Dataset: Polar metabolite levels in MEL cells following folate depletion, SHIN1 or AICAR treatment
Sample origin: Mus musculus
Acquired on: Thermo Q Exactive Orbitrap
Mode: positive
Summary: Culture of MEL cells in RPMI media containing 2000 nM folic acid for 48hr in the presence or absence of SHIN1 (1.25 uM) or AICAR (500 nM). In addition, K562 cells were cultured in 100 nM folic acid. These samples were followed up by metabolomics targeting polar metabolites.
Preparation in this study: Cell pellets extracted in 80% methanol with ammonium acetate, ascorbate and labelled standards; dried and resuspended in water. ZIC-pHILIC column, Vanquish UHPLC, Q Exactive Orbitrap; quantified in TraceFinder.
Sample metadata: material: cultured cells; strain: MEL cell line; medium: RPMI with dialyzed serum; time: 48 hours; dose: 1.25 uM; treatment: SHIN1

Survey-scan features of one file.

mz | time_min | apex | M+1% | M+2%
408.114 | 2.18 | 5.1e5 | - | -
312.071 | 2.18 | 4.8e5 | - | -
355.224 | 2.18 | 4.7e5 | 15 | -
276.108 | 2.18 | 4.7e5 | - | -
316.103 | 2.18 | 4.0e5 | - | -
450.322 | 2.18 | 3.8e5 | - | -
311.198 | 2.18 | 3.3e5 | - | -
318.118 | 2.18 | 2.9e5 | - | -
513.086 | 2.18 | 2.8e5 | - | -
353.135 | 2.18 | 2.8e5 | - | -
275.016 | 2.18 | 2.7e5 | - | -
275.076 | 2.18 | 2.7e5 | - | -
298.113 | 2.18 | 2.6e5 | - | -
341.084 | 2.18 | 2.5e5 | - | -
491.104 | 2.18 | 1.8e6 | 25 | -
290.087 | 2.18 | 1.7e6 | 15 | -
294.082 | 2.18 | 1.4e6 | - | -
271.092 | 2.18 | 1.3e6 | - | -
298.274 | 2.18 | 4.6e5 | - | -
517.100 | 2.18 | 4.3e5 | - | -
508.130 | 2.20 | 1.8e6 | 26 | -
300.290 | 2.20 | 1.6e6 | - | -
226.082 | 2.20 | 1.3e6 | - | -
153.066 | 2.20 | 9.9e5 | - | -
193.144 | 2.20 | 9.9e5 | - | -
266.223 | 2.20 | 7.8e5 | - | -
240.049 | 2.20 | 6.4e5 | - | -
534.127 | 2.20 | 6.2e5 | 11 | -
272.258 | 2.20 | 5.6e5 | - | -
330.082 | 2.20 | 5.4e5 | - | -
432.311 | 2.20 | 5.4e5 | - | -
209.056 | 2.20 | 4.8e5 | - | -
146.045 | 2.20 | 4.6e5 | - | -
340.124 | 2.20 | 4.3e5 | - | -
213.124 | 2.20 | 4.1e5 | - | -
310.113 | 2.20 | 3.6e5 | - | -
360.093 | 2.20 | 3.1e5 | - | -
263.076 | 2.20 | 2.7e5 | - | -
326.108 | 2.20 | 2.7e5 | - | -
428.249 | 2.20 | 4.7e5 | - | -
281.134 | 2.22 | 1.9e6 | - | -
169.097 | 2.22 | 1.4e6 | - | -
256.082 | 2.22 | 1.3e6 | - | -
264.071 | 2.22 | 1.1e6 | - | -
219.064 | 2.22 | 9.9e5 | - | -
132.066 | 2.22 | 8.5e5 | - | -
138.055 | 2.22 | 7.9e5 | - | -
241.191 | 2.22 | 7.0e5 | - | -
383.130 | 2.22 | 5.7e5 | - | -
327.201 | 2.22 | 5.5e5 | - | -
313.103 | 2.22 | 5.0e5 | - | -
263.124 | 2.22 | 4.8e5 | - | -
339.140 | 2.22 | 4.8e5 | - | -
272.165 | 2.22 | 4.7e5 | - | -
314.098 | 2.22 | 4.5e5 | - | -
273.254 | 2.22 | 4.2e5 | - | -
254.114 | 2.22 | 4.1e5 | - | -
286.092 | 2.22 | 4.0e5 | - | -
316.285 | 2.22 | 3.7e5 | - | -
414.300 | 2.22 | 3.6e5 | - | -
268.045 | 2.22 | 3.4e5 | - | -
280.093 | 2.22 | 3.4e5 | - | -
390.103 | 2.22 | 3.2e5 | - | -
354.103 | 2.22 | 3.0e5 | - | -
385.124 | 2.22 | 2.9e5 | - | -
296.134 | 2.22 | 2.9e5 | - | -
380.256 | 2.22 | 2.9e5 | - | -
461.348 | 2.22 | 2.8e5 | - | -
328.114 | 2.22 | 2.7e5 | - | -
286.054 | 2.23 | 4.3e5 | - | -
114.055 | 2.25 | 1.8e6 | - | -
253.103 | 2.25 | 1.6e6 | - | -
156.066 | 2.25 | 1.4e6 | - | -
121.040 | 2.25 | 1.3e6 | - | -
102.055 | 2.25 | 1.2e6 | - | -
144.066 | 2.25 | 1.1e6 | - | -
274.032 | 2.25 | 9.7e5 | - | -
430.098 | 2.25 | 9.5e5 | 10 | -
161.045 | 2.25 | 8.3e5 | - | -
226.071 | 2.25 | 8.1e5 | - | -
142.123 | 2.25 | 7.1e5 | - | -
493.128 | 2.25 | 7.1e5 | 14 | -
269.150 | 2.25 | 6.6e5 | - | -
256.093 | 2.25 | 6.3e5 | - | -
306.119 | 2.25 | 5.1e5 | - | -
253.082 | 2.25 | 4.9e5 | - | -
347.109 | 2.25 | 4.5e5 | - | -
299.087 | 2.25 | 4.5e5 | - | -
316.114 | 2.25 | 4.4e5 | - | -
269.113 | 2.25 | 3.8e5 | - | -
372.092 | 2.25 | 3.6e5 | - | -
416.083 | 2.25 | 3.5e5 | - | -
291.071 | 2.25 | 3.4e5 | - | -
365.083 | 2.25 | 3.4e5 | - | -
333.129 | 2.25 | 3.3e5 | - | -
367.098 | 2.25 | 3.0e5 | - | -
374.109 | 2.25 | 2.9e5 | - | -
346.114 | 2.25 | 2.9e5 | - | -
384.223 | 2.25 | 2.8e5 | - | -
297.071 | 2.25 | 2.7e5 | - | -
413.140 | 2.25 | 2.6e5 | - | -
346.125 | 2.25 | 2.6e5 | - | -
345.129 | 2.25 | 2.6e5 | - | -
357.129 | 2.25 | 2.5e5 | - | -
319.113 | 2.25 | 1.0e6 | 7 | -
305.098 | 2.25 | 1.0e6 | 6 | -
272.124 | 2.25 | 9.3e5 | - | -
285.060 | 2.25 | 5.0e5 | - | -
260.113 | 2.25 | 3.8e5 | - | -
365.119 | 2.25 | 3.6e5 | - | -
424.126 | 2.27 | 1.9e6 | 16 | -
215.055 | 2.27 | 1.6e6 | - | -
212.056 | 2.27 | 1.5e6 | - | -
301.103 | 2.27 | 1.5e6 | 5 | -
216.087 | 2.27 | 1.5e6 | - | -
197.045 | 2.27 | 1.5e6 | - | -
165.066 | 2.27 | 1.5e6 | - | -
204.087 | 2.27 | 1.4e6 | - | -
266.123 | 2.27 | 1.4e6 | - | -
315.118 | 2.27 | 1.4e6 | - | -
242.077 | 2.27 | 1.2e6 | - | -
227.103 | 2.27 | 1.1e6 | - | -
287.087 | 2.27 | 9.5e5 | - | -
446.260 | 2.27 | 9.5e5 | - | -
254.077 | 2.27 | 9.4e5 | - | -
246.061 | 2.27 | 9.2e5 | - | -
272.076 | 2.27 | 9.1e5 | - | -
240.098 | 2.27 | 9.0e5 | - | -
180.102 | 2.27 | 8.9e5 | - | -
300.071 | 2.27 | 8.6e5 | 7 | -
277.103 | 2.27 | 8.5e5 | - | -
285.108 | 2.27 | 8.4e5 | - | -
303.082 | 2.27 | 8.3e5 | - | -
304.103 | 2.27 | 8.2e5 | - | -
378.103 | 2.27 | 6.6e5 | - | -
123.055 | 2.27 | 6.5e5 | - | -
300.119 | 2.27 | 6.3e5 | - | -
440.120 | 2.27 | 6.3e5 | - | -
275.088 | 2.27 | 5.9e5 | - | -
302.087 | 2.27 | 5.8e5 | - | -
205.082 | 2.27 | 5.8e5 | - | -
490.287 | 2.27 | 5.4e5 | - | -
334.113 | 2.27 | 5.4e5 | - | -
322.113 | 2.27 | 5.1e5 | - | -
429.081 | 2.27 | 5.0e5 | - | -
246.206 | 2.27 | 4.9e5 | - | -
361.125 | 2.27 | 4.9e5 | - | -
341.097 | 2.27 | 4.9e5 | - | -
158.081 | 2.27 | 4.9e5 | - | -
285.072 | 2.27 | 4.8e5 | - | -
423.130 | 2.27 | 4.8e5 | - | -
304.066 | 2.27 | 4.8e5 | - | -
357.093 | 2.27 | 4.4e5 | - | -
760.513 | 2.27 | 4.3e5 | - | -
368.119 | 2.27 | 4.3e5 | - | -
534.313 | 2.27 | 4.3e5 | - | -
400.086 | 2.27 | 4.2e5 | - | -
389.119 | 2.27 | 4.2e5 | - | -
330.130 | 2.27 | 4.2e5 | - | -
327.082 | 2.27 | 4.0e5 | - | -
305.087 | 2.27 | 3.9e5 | - | -
359.109 | 2.27 | 3.9e5 | - | -
517.118 | 2.27 | 3.8e5 | - | -
267.098 | 2.27 | 3.6e5 | - | -
291.119 | 2.27 | 3.5e5 | - | -
339.103 | 2.27 | 3.3e5 | - | -
344.097 | 2.27 | 3.2e5 | - | -
388.088 | 2.27 | 3.1e5 | - | -
261.080 | 2.27 | 3.1e5 | - | -
315.264 | 2.27 | 3.1e5 | - | -
273.108 | 2.28 | 1.8e6 | 20 | -
276.071 | 2.28 | 1.6e6 | - | -
528.181 | 2.28 | 1.3e6 | 29 | -
402.233 | 2.28 | 7.9e5 | - | -
255.098 | 2.28 | 7.4e5 | - | -
318.130 | 2.28 | 7.3e5 | - | -
267.170 | 2.28 | 5.5e5 | - | -
353.117 | 2.28 | 4.1e5 | - | -
466.136 | 2.30 | 1.8e6 | 19 | -
225.051 | 2.30 | 1.3e6 | - | -
199.108 | 2.30 | 1.2e6 | - | -
217.098 | 2.30 | 1.2e6 | - | -
205.059 | 2.30 | 1.2e6 | - | -
148.097 | 2.30 | 1.1e6 | - | -
185.064 | 2.30 | 9.2e5 | - | -
88.039 | 2.30 | 8.7e5 | - | -
196.097 | 2.30 | 6.8e5 | - | -
317.098 | 2.30 | 6.7e5 | - | -
241.082 | 2.30 | 6.5e5 | - | -
261.131 | 2.30 | 6.3e5 | - | -
270.061 | 2.30 | 5.8e5 | - | -
271.151 | 2.30 | 5.8e5 | - | -
283.092 | 2.30 | 5.7e5 | - | -
423.179 | 2.30 | 5.0e5 | - | -
465.140 | 2.30 | 5.0e5 | - | -
471.092 | 2.30 | 4.6e5 | - | -
350.108 | 2.30 | 4.6e5 | - | -
326.244 | 2.30 | 4.5e5 | - | -
329.098 | 2.30 | 4.3e5 | - | -
168.066 | 2.30 | 4.3e5 | - | -
